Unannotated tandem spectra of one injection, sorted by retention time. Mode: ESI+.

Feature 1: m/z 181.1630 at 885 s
57.0718(0.53)  58.0670(0.13)
69.0719(0.19)  81.0721(0.21)
83.0877(0.17)  95.0879(0.20)
97.1036(0.12)  98.9777(0.30)
105.0724(0.12)  107.0516(1.00)
109.1037(0.16)  149.0627(0.25)
161.0993(0.20)  175.0190(0.53)

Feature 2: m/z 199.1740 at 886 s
57.0717(0.46)  58.0670(0.12)
69.0719(0.12)  81.0720(0.14)
83.0877(0.13)  95.0878(0.17)
97.1035(0.11)  107.0515(0.68)
109.1036(0.14)  149.0626(0.25)
167.0735(0.10)  175.0189(0.68)
193.1261(1.00)  194.1294(0.12)

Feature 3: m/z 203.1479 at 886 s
57.0718(0.49)  58.0670(0.15)
69.0719(0.14)  81.0720(0.15)
83.0877(0.14)  95.0878(0.17)
97.1035(0.12)  107.0516(0.72)
109.1036(0.13)  149.0627(0.32)
167.0736(0.14)  175.0190(0.80)
193.1261(1.00)  194.1295(0.13)

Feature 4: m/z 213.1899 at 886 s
57.0717(0.58)  58.0670(0.19)
69.0719(0.15)  81.0720(0.18)
83.0877(0.15)  95.0878(0.21)
97.1035(0.13)  107.0515(0.71)
109.1036(0.16)  149.0626(0.33)
167.0735(0.14)  175.0188(0.82)
193.1260(1.00)  194.1293(0.12)

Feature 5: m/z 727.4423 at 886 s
70.0675(0.21)  86.0990(0.07)
87.0466(0.21)  89.0623(1.00)
105.0727(0.79)  106.0760(0.07)
121.0678(0.69)  131.0734(0.07)
131.0887(0.10)  133.0891(0.57)
147.0839(0.14)  165.0949(0.07)
177.1163(0.16)  269.1597(0.12)

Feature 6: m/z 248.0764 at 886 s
57.0717(0.67)  58.0670(0.26)
81.0720(0.16)  95.0878(0.19)
107.0515(0.47)  137.0623(0.15)
149.0626(0.27)  167.0735(0.14)
175.0188(0.92)  193.1260(1.00)
219.1783(0.34)  230.2520(0.34)
231.0822(0.43)  235.1734(0.15)

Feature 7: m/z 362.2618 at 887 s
57.0720(0.50)  69.0470(0.34)
81.0723(0.35)  89.0623(1.00)
95.0882(0.39)  105.0727(0.84)
119.0885(0.61)  133.0891(0.92)
167.0229(0.41)  169.0386(0.35)
185.0339(0.40)  231.0832(0.47)
237.1389(0.38)  259.1749(0.36)

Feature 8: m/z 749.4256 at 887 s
70.0675(0.23)  86.0990(0.08)
87.0466(0.23)  89.0623(1.00)
105.0727(0.78)  121.0678(0.72)
131.0735(0.08)  131.0887(0.11)
133.0891(0.62)  147.0839(0.15)
149.0996(0.07)  165.0949(0.07)
177.1163(0.16)  269.1598(0.14)

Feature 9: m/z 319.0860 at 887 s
57.0719(0.83)  81.0722(0.35)
89.0622(0.35)  95.0880(0.37)
105.0725(0.41)  107.0518(0.48)
109.1039(0.27)  119.0884(0.33)
133.0889(0.34)  149.0630(0.29)
175.0193(1.00)  185.0337(0.28)
231.0829(0.50)  237.1387(0.30)

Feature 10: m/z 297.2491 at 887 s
57.0719(0.78)  69.0720(0.20)
81.0722(0.30)  83.0879(0.21)
89.0621(0.20)  95.0880(0.32)
105.0725(0.27)  107.0518(0.47)
109.1038(0.22)  119.0883(0.25)
149.0629(0.29)  167.0739(0.23)
175.0193(1.00)  231.0828(0.44)

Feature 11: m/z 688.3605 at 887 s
70.0675(0.25)  86.0990(0.08)
87.0466(0.21)  89.0623(1.00)
105.0727(0.70)  121.0678(0.66)
131.0735(0.08)  131.0887(0.10)
133.0891(0.65)  147.0839(0.13)
149.0996(0.06)  165.0949(0.08)
177.1163(0.19)  269.1598(0.15)

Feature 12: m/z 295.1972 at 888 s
57.0718(0.82)  81.0721(0.27)
83.0878(0.21)  95.0879(0.31)
105.0724(0.26)  107.0517(0.38)
109.1037(0.21)  119.0882(0.24)
149.0629(0.25)  175.0191(1.00)
193.1263(0.27)  231.0827(0.45)
249.1898(0.26)  259.1744(0.21)

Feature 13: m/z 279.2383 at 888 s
57.0719(0.87)  69.0720(0.23)
81.0722(0.32)  83.0878(0.24)
95.0880(0.38)  105.0725(0.27)
107.0518(0.49)  109.1038(0.27)
119.0883(0.27)  149.0629(0.31)
175.0192(1.00)  193.1264(0.35)
231.0828(0.51)  249.1899(0.39)

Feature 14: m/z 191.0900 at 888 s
57.0718(0.68)  69.0720(0.30)
81.0721(0.29)  83.0878(0.33)
95.0879(0.36)  97.1036(0.35)
98.9778(0.34)  107.0517(0.88)
109.1037(0.29)  149.0628(0.43)
161.0994(0.32)  167.0737(0.25)
175.0191(1.00)  191.0894(0.28)

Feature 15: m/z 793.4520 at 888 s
70.0675(0.24)  86.0990(0.09)
87.0466(0.23)  89.0623(1.00)
105.0727(0.77)  121.0679(0.68)
131.0735(0.08)  131.0887(0.10)
133.0891(0.58)  147.0839(0.14)
149.0996(0.07)  177.1163(0.17)
269.1598(0.13)  793.4518(0.07)

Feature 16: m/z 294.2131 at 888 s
57.0718(0.84)  69.0720(0.20)
81.0721(0.29)  83.0878(0.21)
89.0621(0.20)  95.0879(0.34)
105.0724(0.30)  107.0517(0.28)
109.1038(0.25)  119.0883(0.25)
175.0192(1.00)  193.1264(0.38)
231.0827(0.45)  249.1898(0.42)

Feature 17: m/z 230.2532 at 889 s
57.0719(0.72)  58.0671(0.25)
69.0720(0.18)  81.0722(0.24)
83.0878(0.19)  95.0880(0.28)
105.0725(0.19)  107.0518(0.19)
109.1038(0.22)  149.0629(0.17)
167.0739(0.19)  175.0193(1.00)
193.1265(0.33)  230.2526(0.42)

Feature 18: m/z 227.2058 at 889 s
57.0718(0.72)  58.0671(0.26)
69.0720(0.22)  81.0721(0.29)
83.0878(0.22)  95.0879(0.35)
97.1036(0.17)  105.0724(0.23)
107.0517(0.27)  109.1037(0.27)
149.0628(0.17)  175.0191(1.00)
191.0894(0.31)  193.1263(0.29)

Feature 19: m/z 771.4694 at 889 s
58.9626(0.07)  70.0675(0.33)
72.0832(0.07)  86.0990(0.12)
87.0467(0.26)  89.0624(1.00)
105.0728(0.68)  121.0679(0.64)
131.0735(0.08)  131.0888(0.10)
133.0892(0.63)  147.0840(0.13)
177.1164(0.16)  269.1599(0.13)

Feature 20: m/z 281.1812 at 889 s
57.0718(0.88)  67.0563(0.18)
69.0720(0.23)  81.0721(0.34)
83.0878(0.23)  95.0880(0.38)
105.0724(0.34)  109.1038(0.30)
119.0883(0.19)  133.0677(0.18)
175.0192(1.00)  193.1264(0.60)
231.0827(0.51)  249.1898(0.78)

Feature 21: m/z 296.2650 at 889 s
57.0719(0.81)  69.0721(0.24)
81.0723(0.35)  83.0879(0.24)
89.0622(0.22)  95.0881(0.39)
105.0726(0.39)  109.1039(0.29)
119.0884(0.21)  133.0678(0.23)
167.0228(0.20)  175.0194(1.00)
231.0831(0.49)  237.1388(0.34)

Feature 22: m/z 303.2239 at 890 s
57.0719(0.81)  67.0564(0.23)
69.0720(0.29)  81.0722(0.42)
83.0878(0.29)  89.0621(0.27)
95.0880(0.44)  105.0725(0.50)
109.1038(0.34)  133.0677(0.26)
175.0192(1.00)  231.0828(0.42)
237.1385(0.29)  303.2227(0.24)

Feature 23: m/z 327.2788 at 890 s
57.0719(1.00)  69.0721(0.47)
81.0722(0.63)  83.0879(0.44)
89.0622(0.52)  95.0881(0.69)
105.0725(0.87)  109.1039(0.49)
133.0678(0.41)  133.0889(0.41)
167.0227(0.43)  175.0193(0.92)
185.0337(0.43)  237.1386(0.46)

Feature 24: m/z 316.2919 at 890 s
57.0719(1.00)  67.0564(0.33)
69.0721(0.39)  71.0878(0.26)
81.0723(0.52)  83.0880(0.37)
89.0622(0.37)  95.0881(0.54)
97.1038(0.25)  105.0726(0.59)
109.1039(0.35)  133.0679(0.29)
133.0890(0.26)  175.0194(0.67)

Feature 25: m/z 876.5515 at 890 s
70.0675(0.36)  72.0831(0.08)
86.0990(0.13)  87.0467(0.27)
89.0623(1.00)  105.0727(0.76)
121.0679(0.71)  131.0735(0.09)
131.0887(0.11)  133.0892(0.62)
147.0840(0.15)  177.1164(0.16)
269.1599(0.13)  837.4785(0.09)

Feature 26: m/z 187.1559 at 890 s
57.0717(0.67)  69.0719(0.30)
81.0720(0.42)  83.0877(0.32)
95.0878(0.43)  97.1035(0.26)
98.9776(0.52)  105.0722(0.38)
109.1036(0.33)  115.0778(0.29)
123.0466(0.38)  161.0992(0.57)
165.0578(0.80)  175.0189(1.00)

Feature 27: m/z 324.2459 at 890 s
57.0719(1.00)  67.0564(0.35)
69.0721(0.47)  81.0722(0.62)
83.0879(0.44)  89.0622(0.47)
95.0881(0.65)  105.0725(0.80)
109.1039(0.40)  133.0889(0.35)
167.0227(0.37)  175.0194(0.73)
185.0337(0.36)  235.1742(0.36)

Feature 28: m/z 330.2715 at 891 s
57.0719(0.83)  69.0721(0.46)
81.0722(0.61)  83.0879(0.46)
89.0621(0.57)  95.0880(0.67)
105.0725(1.00)  115.0781(0.53)
133.0889(0.48)  167.0227(0.54)
169.0384(0.46)  175.0193(0.82)
185.0336(0.54)  237.1386(0.56)

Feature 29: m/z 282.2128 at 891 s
57.0718(1.00)  69.0720(0.37)
81.0721(0.54)  83.0878(0.37)
95.0879(0.58)  105.0724(0.61)
109.1037(0.40)  115.0779(0.58)
175.0191(0.93)  193.1263(0.49)
231.0826(0.44)  235.1738(0.43)
249.1897(0.58)  277.1849(0.41)

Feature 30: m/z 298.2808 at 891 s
57.0718(1.00)  69.0720(0.43)
81.0721(0.59)  83.0878(0.42)
95.0880(0.62)  105.0724(0.75)
109.1038(0.41)  115.0780(0.66)
175.0192(0.82)  231.0827(0.35)
235.1739(0.49)  261.1536(0.36)
276.1774(0.34)  277.1850(0.41)

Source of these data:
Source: Buttiauxella noackiae
Instrument: Q Exactive
Preparation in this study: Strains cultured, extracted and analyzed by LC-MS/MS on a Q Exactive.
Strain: NSW 11
Study: Tiny Earth JGI strains Batch 1
Keywords: Tiny Earth, JGI, Antibiotic Discovery
